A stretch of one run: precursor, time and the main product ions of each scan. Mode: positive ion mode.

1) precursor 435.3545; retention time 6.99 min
157.119 9
169.090 9
173.133 10
211.249 12
267.225 11
279.311 11
295.368 11
399.442 23
417.323 100
418.380 15

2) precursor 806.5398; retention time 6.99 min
240.920 22
327.051 36
412.754 31
431.217 11
499.009 34
584.932 29
671.071 17
703.133 14
789.204 100
790.222 25

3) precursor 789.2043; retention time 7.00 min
241.116 29
327.130 59
359.235 20
412.833 57
445.210 32
498.834 100
584.999 81
617.073 30
671.254 32
703.163 32

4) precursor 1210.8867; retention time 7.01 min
291.296 25
305.179 79
363.186 42
421.262 30
479.227 38
773.584 23
1192.931 30
1193.666 100
1194.599 30
1208.788 34

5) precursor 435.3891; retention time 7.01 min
209.039 11
277.244 8
293.193 10
295.352 12
319.247 10
399.425 13
415.341 8
417.330 100
418.401 20
433.527 7

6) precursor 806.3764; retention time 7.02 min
240.924 21
327.015 44
412.966 28
498.435 14
499.128 34
585.098 27
671.166 17
703.135 15
789.238 100
790.252 33

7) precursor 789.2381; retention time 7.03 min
327.066 72
359.099 24
412.415 33
413.102 47
445.231 25
498.952 93
531.150 33
584.956 100
670.953 71
703.255 32

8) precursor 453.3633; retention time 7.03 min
141.161 6
209.258 7
225.259 8
269.319 5
293.197 8
399.399 6
417.317 47
418.451 6
435.352 100
436.425 20

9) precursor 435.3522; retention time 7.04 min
209.254 8
223.211 11
239.237 19
267.292 10
269.206 10
293.329 23
297.324 16
399.322 11
417.328 100
418.437 11

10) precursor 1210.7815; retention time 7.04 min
305.233 86
363.288 57
421.160 56
479.339 52
537.278 36
871.209 37
1193.097 64
1193.855 100
1194.639 42
1208.841 44

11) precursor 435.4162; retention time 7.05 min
239.280 7
277.309 8
293.261 11
295.324 11
319.360 8
361.369 8
399.458 12
417.355 100
418.367 23
433.496 7

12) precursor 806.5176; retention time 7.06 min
240.963 18
326.947 34
412.920 31
445.128 13
498.973 32
585.006 33
670.907 19
703.172 13
789.176 100
790.243 31

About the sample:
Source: Natrarchaeobius chitinivorans
MS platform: LTQ XL
Material: archaeal biomass lipid extract
Setting: hypersaline lake isolate
Dataset: Lipidome of archaea From Hypersaline Lakes2
